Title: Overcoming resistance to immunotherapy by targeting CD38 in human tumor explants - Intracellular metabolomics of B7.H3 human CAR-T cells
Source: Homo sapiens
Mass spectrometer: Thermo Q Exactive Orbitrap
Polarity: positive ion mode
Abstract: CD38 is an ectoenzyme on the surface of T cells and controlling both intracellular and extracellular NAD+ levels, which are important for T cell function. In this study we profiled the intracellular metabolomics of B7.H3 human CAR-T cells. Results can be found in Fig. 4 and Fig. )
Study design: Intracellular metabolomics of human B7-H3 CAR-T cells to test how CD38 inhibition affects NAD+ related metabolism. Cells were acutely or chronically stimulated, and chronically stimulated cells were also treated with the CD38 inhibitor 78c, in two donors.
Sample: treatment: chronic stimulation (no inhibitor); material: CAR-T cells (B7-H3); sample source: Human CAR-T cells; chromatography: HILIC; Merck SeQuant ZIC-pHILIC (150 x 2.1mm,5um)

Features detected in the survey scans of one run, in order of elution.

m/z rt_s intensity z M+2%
432.115 6 2.6e5 - -
103.087 24 1.6e6 - -
119.082 25 7.9e5 - -
125.091 30 6.9e5 - -
119.082 38 7.7e5 - -
126.066 39 2.3e6 - -
156.077 39 2.2e6 - -
155.093 39 2.2e6 - -
97.076 39 2.1e6 - -
117.066 39 2.1e6 - -
115.087 39 2.0e6 - -
126.103 39 1.9e6 - -
170.093 39 1.9e6 - -
113.071 39 1.8e6 - -
128.082 39 1.8e6 - -
136.087 39 1.8e6 - -
114.066 39 1.7e6 - -
169.109 39 1.7e6 - -
103.087 39 1.7e6 - -
167.093 39 1.7e6 - -
138.066 39 1.7e6 - -
152.082 39 1.6e6 - -
111.092 39 1.6e6 - -
179.093 39 1.5e6 - -
141.077 39 1.5e6 - -
145.097 39 1.4e6 - -
102.066 39 1.4e6 - -
127.087 39 1.4e6 - -
168.113 39 1.3e6 - -
144.113 39 1.3e6 - -
149.082 39 1.3e6 - -
181.109 39 1.2e6 - -
139.098 39 1.2e6 - -
193.109 39 1.2e6 - -
153.077 39 1.2e6 - -
163.098 39 1.2e6 - -
130.098 39 1.2e6 - -
87.092 39 1.1e6 - -
116.082 39 1.1e6 - -
138.103 39 1.1e6 - -
131.082 39 1.1e6 - -
142.061 39 1.1e6 - -
183.088 39 1.1e6 - -
158.093 39 1.1e6 - -
142.098 39 1.1e6 - -
197.104 39 1.1e6 - -
144.077 39 1.1e6 - -
194.104 39 1.1e6 - -
165.077 39 1.1e6 - -
123.067 39 1.1e6 - -
165.114 39 9.8e5 1 -
129.102 39 9.4e5 - -
168.077 39 9.3e5 - -
195.088 39 9.1e5 - -
209.104 39 8.9e5 - -
184.108 39 8.5e5 - -
208.120 39 8.5e5 - -
150.103 39 8.4e5 - -
153.114 39 8.3e5 - -
206.104 39 8.3e5 - -
129.066 39 8.1e5 - -
143.082 39 7.7e5 - -
124.051 39 7.7e5 - -
182.093 39 7.4e5 - -
87.055 39 7.2e5 - -
141.066 39 7.1e5 - -
183.124 39 6.8e5 - -
220.120 39 6.7e5 - -
191.093 39 6.6e5 - -
178.109 39 6.6e5 - -
211.119 39 6.5e5 - -
164.093 39 6.5e5 - -
177.114 39 6.3e5 - -
172.072 39 6.1e5 - -
89.071 39 6.1e5 - -
128.118 39 6.0e5 - -
164.082 39 6.0e5 - -
180.088 39 5.9e5 - -
127.050 39 5.9e5 - -
100.051 39 5.8e5 - -
169.072 39 5.8e5 - -
175.098 39 5.8e5 - -
139.087 39 5.7e5 - -
130.061 39 5.7e5 - -
139.062 39 5.7e5 - -
181.072 39 5.7e5 - -
154.061 39 5.6e5 - -
156.113 39 5.5e5 - -
114.103 39 5.5e5 - -
195.124 39 5.4e5 - -
176.093 39 5.3e5 - -
75.055 39 5.3e5 - -
150.067 39 5.2e5 - -
218.104 39 5.2e5 - -
199.119 39 5.0e5 - -
205.109 39 4.9e5 - -
232.120 39 4.8e5 - -
202.109 39 4.8e5 - -
127.062 39 4.8e5 - -
155.082 39 4.7e5 - -
